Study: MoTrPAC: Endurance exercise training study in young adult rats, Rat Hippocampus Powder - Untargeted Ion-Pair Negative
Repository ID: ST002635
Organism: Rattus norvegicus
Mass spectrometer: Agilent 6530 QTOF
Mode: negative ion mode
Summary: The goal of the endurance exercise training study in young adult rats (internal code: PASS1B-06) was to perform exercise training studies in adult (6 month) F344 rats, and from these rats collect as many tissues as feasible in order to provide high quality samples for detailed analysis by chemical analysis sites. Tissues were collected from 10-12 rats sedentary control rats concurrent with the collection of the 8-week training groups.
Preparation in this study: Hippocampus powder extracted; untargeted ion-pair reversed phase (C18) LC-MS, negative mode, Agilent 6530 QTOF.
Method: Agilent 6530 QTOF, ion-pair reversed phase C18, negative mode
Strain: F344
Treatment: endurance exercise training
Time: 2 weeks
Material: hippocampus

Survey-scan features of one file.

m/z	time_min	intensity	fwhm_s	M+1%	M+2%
856.044	13.26	1.2e3	6	-	-
850.060	13.26	1.2e3	19	-	-
630.037	13.26	1.1e3	6	-	-
567.024	13.26	1.1e3	13	-	-
726.035	13.26	1.0e3	7	-	-
742.053	13.26	1.0e3	6	-	-
669.040	13.28	2.4e3	9	-	-
659.034	13.28	2.2e3	34	63	-
803.046	13.28	2.1e3	12	-	-
667.040	13.28	1.8e3	19	-	-
583.027	13.28	1.7e3	20	-	-
811.057	13.28	1.7e3	6	-	-
603.037	13.28	1.6e3	12	-	-
607.038	13.28	1.5e3	24	-	-
589.030	13.28	1.5e3	7	-	-
513.996	13.28	1.4e3	20	-	-
909.053	13.28	1.4e3	7	-	-
822.062	13.28	1.2e3	6	-	-
666.038	13.28	1.2e3	15	-	-
766.068	13.28	1.0e3	9	-	-
769.048	13.30	2.0e3	13	-	-
833.042	13.30	1.6e3	19	-	-
762.041	13.30	1.4e3	11	-	-
818.047	13.30	1.2e3	15	-	-
790.047	13.30	1.1e3	13	-	-
648.037	13.30	1.1e3	7	-	-
677.033	13.31	2.5e3	60	49	-
752.039	13.31	1.6e3	10	-	-
889.031	13.31	1.4e3	16	-	-
772.042	13.31	1.3e3	20	-	-
700.038	13.31	1.3e3	10	-	-
933.063	13.31	1.3e3	32	-	-
474.981	13.31	1.3e3	36	-	-
624.036	13.31	1.2e3	8	-	-
596.022	13.31	1.2e3	22	-	-
622.029	13.31	1.0e3	12	-	-
664.043	13.31	1.0e3	11	-	-
717.049	13.33	2.1e3	20	-	-
619.032	13.33	2.0e3	27	-	-
911.049	13.33	1.5e3	35	-	-
732.037	13.33	1.5e3	5	-	-
923.056	13.33	1.5e3	35	-	-
563.021	13.33	1.5e3	49	-	-
755.049	13.35	2.3e3	28	-	-
739.035	13.35	2.2e3	10	-	-
859.055	13.35	2.1e3	14	-	-
653.034	13.35	2.0e3	38	-	-
605.022	13.35	1.9e3	29	-	-
735.047	13.35	1.9e3	7	-	-
869.048	13.35	1.8e3	9	-	-
573.021	13.35	1.7e3	26	-	-
585.027	13.35	1.5e3	9	-	-
788.041	13.35	1.3e3	19	-	-
630.027	13.35	1.3e3	4	-	-
806.048	13.35	1.2e3	9	-	-
955.043	13.35	1.1e3	6	-	-
786.042	13.35	1.1e3	11	-	-
689.037	13.36	2.5e3	31	-	-
699.041	13.36	2.3e3	26	-	-
661.035	13.36	2.2e3	27	-	-
737.045	13.36	2.0e3	20	-	-
555.017	13.36	1.5e3	24	-	-
684.045	13.36	1.5e3	16	-	-
854.058	13.36	1.4e3	14	-	-
939.041	13.36	1.3e3	18	-	-
943.056	13.36	1.2e3	23	-	-
720.039	13.36	1.2e3	26	-	-
708.037	13.36	1.2e3	14	-	-
632.027	13.36	1.2e3	20	-	-
681.033	13.38	2.2e3	38	-	-
901.056	13.38	1.9e3	26	-	-
593.029	13.38	1.8e3	37	-	-
613.028	13.38	1.8e3	14	-	-
623.023	13.38	1.8e3	10	-	-
537.020	13.38	1.7e3	19	-	-
786.055	13.38	1.4e3	12	-	-
754.056	13.38	1.4e3	6	-	-
943.070	13.38	1.3e3	25	-	-
961.057	13.38	1.2e3	10	-	-
704.059	13.38	1.1e3	9	-	-
670.044	13.38	1.1e3	15	-	-
650.024	13.38	1.1e3	19	-	-
734.041	13.38	1.0e3	13	-	-
727.034	13.40	3.0e3	51	48	-
633.034	13.40	2.5e3	45	-	-
651.033	13.40	2.5e3	26	-	-
841.053	13.40	2.3e3	28	-	-
663.028	13.40	2.2e3	38	-	-
875.060	13.40	2.2e3	33	-	-
649.030	13.40	2.0e3	14	-	-
915.055	13.40	1.9e3	33	-	-
861.052	13.40	1.9e3	52	59	-
387.026	13.40	1.6e3	55	-	-
879.046	13.40	1.6e3	12	-	-
581.022	13.40	1.5e3	18	-	-
897.049	13.40	1.5e3	21	-	-
511.015	13.40	1.4e3	32	-	-
913.048	13.40	1.4e3	18	-	-
577.015	13.40	1.3e3	10	-	-
750.053	13.40	1.2e3	8	-	-
